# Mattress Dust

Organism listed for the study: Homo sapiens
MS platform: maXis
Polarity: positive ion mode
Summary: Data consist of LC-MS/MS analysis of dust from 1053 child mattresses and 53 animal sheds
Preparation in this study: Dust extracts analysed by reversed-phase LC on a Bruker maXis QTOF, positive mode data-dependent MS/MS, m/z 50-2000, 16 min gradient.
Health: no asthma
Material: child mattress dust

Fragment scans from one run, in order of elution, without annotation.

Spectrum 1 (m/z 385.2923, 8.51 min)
> [297.276,136]
> [298.280,29]
> [385.292,1000]

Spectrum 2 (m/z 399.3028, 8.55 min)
> [283.259,47]
> [309.276,277]
> [310.304,116]
> [311.314,40]
> [399.306,1000]

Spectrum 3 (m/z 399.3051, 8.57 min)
> [283.262,44]
> [309.276,215]
> [310.306,131]
> [399.305,1000]

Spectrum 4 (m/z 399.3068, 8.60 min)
> [283.263,91]
> [309.275,164]
> [310.308,141]
> [399.307,1000]

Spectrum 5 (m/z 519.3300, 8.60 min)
> [144.077,140]
> [180.999,64]
> [282.273,50]
> [517.368,295]
> [519.328,1000]

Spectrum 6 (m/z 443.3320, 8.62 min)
> [309.279,397]
> [310.277,72]
> [311.278,30]
> [443.332,1000]

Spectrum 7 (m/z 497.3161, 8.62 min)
> [144.074,50]
> [494.311,58]
> [497.319,1000]

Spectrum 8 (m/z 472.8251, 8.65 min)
> [177.112,234]
> [282.279,271]
> [311.293,1000]
> [333.190,225]
> [471.233,295]

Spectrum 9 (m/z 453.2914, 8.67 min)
> [453.291,1000]

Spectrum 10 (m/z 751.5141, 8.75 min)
> [751.517,1000]

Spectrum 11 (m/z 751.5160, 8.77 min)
> [515.253,31]
> [751.514,1000]

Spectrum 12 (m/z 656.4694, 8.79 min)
> [133.086,60]
> [177.110,68]
> [221.139,23]
> [315.288,28]
> [459.271,23]
> [515.260,25]
> [641.480,25]
> [656.470,1000]

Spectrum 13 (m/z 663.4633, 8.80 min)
> [133.088,9]
> [663.464,1000]

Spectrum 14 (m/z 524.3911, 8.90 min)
> [133.086,110]
> [177.111,43]
> [183.211,15]
> [227.231,19]
> [239.147,18]
> [271.260,18]
> [283.175,14]
> [315.281,15]
> [327.199,31]
> [509.406,29]
> [524.392,1000]

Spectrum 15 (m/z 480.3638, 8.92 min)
> [133.085,124]
> [136.919,25]
> [177.112,23]
> [283.178,76]
> [465.374,22]
> [480.365,1000]

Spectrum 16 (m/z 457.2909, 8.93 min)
> [308.293,135]
> [309.296,30]
> [339.320,66]
> [340.328,22]
> [400.371,25]
> [457.293,1000]

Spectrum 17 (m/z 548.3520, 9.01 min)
> [133.088,55]
> [144.077,81]
> [308.294,45]
> [545.397,53]
> [545.845,60]
> [548.349,1000]

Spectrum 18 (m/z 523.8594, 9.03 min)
> [144.075,687]
> [177.110,1000]
> [289.152,574]
> [333.180,605]

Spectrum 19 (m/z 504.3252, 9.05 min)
> [133.083,58]
> [166.090,40]
> [177.113,56]
> [333.188,48]
> [377.211,62]
> [501.357,64]
> [501.817,46]
> [502.382,45]
> [504.325,1000]

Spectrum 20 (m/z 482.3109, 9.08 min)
> [133.084,66]
> [144.076,46]
> [177.111,71]
> [221.136,32]
> [289.158,64]
> [333.186,42]
> [377.207,61]
> [421.241,39]
> [479.307,38]
> [479.800,56]
> [480.363,58]
> [482.310,1000]

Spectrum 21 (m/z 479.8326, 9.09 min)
> [133.086,886]
> [144.073,1000]
> [177.111,680]
> [289.163,525]
> [333.184,482]
> [377.204,429]

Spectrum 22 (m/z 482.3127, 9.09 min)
> [131.072,49]
> [133.086,86]
> [177.109,57]
> [333.192,38]
> [479.301,53]
> [479.806,46]
> [480.366,50]
> [482.311,1000]

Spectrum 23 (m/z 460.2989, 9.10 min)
> [133.085,50]
> [419.226,53]
> [457.289,139]
> [457.779,50]
> [458.293,127]
> [460.300,1000]

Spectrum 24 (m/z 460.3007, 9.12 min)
> [177.116,70]
> [457.296,177]
> [457.798,43]
> [458.296,87]
> [460.301,1000]

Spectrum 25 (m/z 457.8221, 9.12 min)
> [133.085,928]
> [144.077,626]
> [377.215,1000]
> [437.232,703]

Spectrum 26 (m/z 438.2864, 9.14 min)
> [271.190,145]
> [435.784,179]
> [438.287,1000]

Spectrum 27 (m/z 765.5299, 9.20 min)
> [765.531,1000]

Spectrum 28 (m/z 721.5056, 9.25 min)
> [720.444,8]
> [720.525,8]
> [721.094,8]
> [721.507,1000]

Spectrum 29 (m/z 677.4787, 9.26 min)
> [133.087,8]
> [677.480,1000]

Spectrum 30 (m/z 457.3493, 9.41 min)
> [455.294,13]
> [457.350,1000]

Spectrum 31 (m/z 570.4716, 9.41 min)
> [95.086,22]
> [107.085,33]
> [125.099,21]
> [215.127,860]
> [216.129,109]
> [311.293,1000]
> [312.296,207]
> [313.297,25]
> [570.472,239]

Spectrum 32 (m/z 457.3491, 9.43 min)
> [455.461,6]
> [457.350,1000]

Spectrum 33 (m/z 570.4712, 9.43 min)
> [109.103,20]
> [125.096,34]
> [215.127,734]
> [216.129,119]
> [311.294,1000]
> [312.296,170]
> [313.299,26]
> [570.471,298]

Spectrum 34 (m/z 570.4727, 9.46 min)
> [125.095,57]
> [215.128,1000]
> [216.133,97]
> [217.133,45]
> [311.294,879]
> [312.297,247]
> [570.471,399]

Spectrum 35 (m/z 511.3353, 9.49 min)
> [283.262,67]
> [397.273,149]
> [398.269,70]
> [421.245,54]
> [511.335,1000]

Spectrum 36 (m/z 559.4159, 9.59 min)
> [309.277,41]
> [559.416,1000]

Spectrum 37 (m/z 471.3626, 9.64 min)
> [143.107,53]
> [283.260,86]
> [471.363,1000]

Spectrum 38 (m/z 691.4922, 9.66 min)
> [188.102,47]
> [691.493,1000]

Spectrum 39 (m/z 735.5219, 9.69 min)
> [735.520,1000]

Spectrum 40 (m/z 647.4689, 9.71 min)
> [210.112,34]
> [647.468,1000]

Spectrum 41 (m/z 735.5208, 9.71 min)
> [455.228,30]
> [735.521,1000]

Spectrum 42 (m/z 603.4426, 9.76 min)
> [601.406,28]
> [603.443,1000]

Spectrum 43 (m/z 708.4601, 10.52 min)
> [133.083,52]
> [166.087,86]
> [177.105,79]
> [705.971,52]
> [708.460,1000]

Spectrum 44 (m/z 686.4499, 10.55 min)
> [133.088,78]
> [144.072,136]
> [166.088,78]
> [377.212,53]
> [686.447,1000]

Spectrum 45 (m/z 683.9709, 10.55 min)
> [133.086,908]
> [144.076,1000]
> [177.111,930]
> [221.136,828]
> [375.200,511]
> [377.219,736]

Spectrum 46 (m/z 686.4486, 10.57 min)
> [166.087,61]
> [686.449,1000]

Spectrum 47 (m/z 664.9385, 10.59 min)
> [144.073,85]
> [166.088,57]
> [177.111,99]
> [664.938,1000]

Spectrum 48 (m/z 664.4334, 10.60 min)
> [133.085,45]
> [144.075,57]
> [166.089,30]
> [177.111,100]
> [188.100,30]
> [377.210,43]
> [664.432,1000]

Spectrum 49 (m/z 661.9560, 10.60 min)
> [133.086,689]
> [144.076,744]
> [166.087,245]
> [177.113,347]
> [188.104,268]
> [210.116,311]
> [659.465,1000]

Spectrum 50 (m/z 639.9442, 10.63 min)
> [133.085,1000]
> [144.075,316]
> [177.111,365]
> [188.100,426]
> [221.134,342]
> [283.261,301]
> [333.180,347]
> [377.211,296]
> [613.345,299]

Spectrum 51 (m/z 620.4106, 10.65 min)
> [133.083,31]
> [144.077,63]
> [221.141,55]
> [333.186,36]
> [377.211,38]
> [569.316,36]
> [617.436,47]
> [620.408,1000]

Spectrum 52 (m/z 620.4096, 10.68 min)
> [133.084,31]
> [144.077,66]
> [166.086,48]
> [177.112,30]
> [375.197,33]
> [620.409,1000]

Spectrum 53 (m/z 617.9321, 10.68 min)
> [133.086,343]
> [144.078,299]
> [166.089,347]
> [177.110,377]
> [615.440,1000]

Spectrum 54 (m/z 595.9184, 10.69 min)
> [124.082,387]
> [133.087,808]
> [144.075,1000]
> [177.110,977]
> [221.137,537]
> [333.185,573]
> [377.219,427]
> [569.308,473]

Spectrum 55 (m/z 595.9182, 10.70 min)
> [133.086,545]
> [144.075,1000]
> [166.087,333]
> [177.111,445]
> [188.097,284]
> [377.214,400]
> [421.241,206]

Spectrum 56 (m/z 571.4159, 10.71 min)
> [571.416,1000]

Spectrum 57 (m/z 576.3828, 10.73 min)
> [133.085,53]
> [144.076,53]
> [166.091,53]
> [177.112,59]
> [333.192,29]
> [576.382,1000]

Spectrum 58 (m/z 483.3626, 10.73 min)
> [481.363,40]
> [483.363,1000]

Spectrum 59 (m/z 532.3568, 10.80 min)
> [133.087,39]
> [166.092,36]
> [177.113,42]
> [377.210,36]
> [481.267,36]
> [532.356,1000]
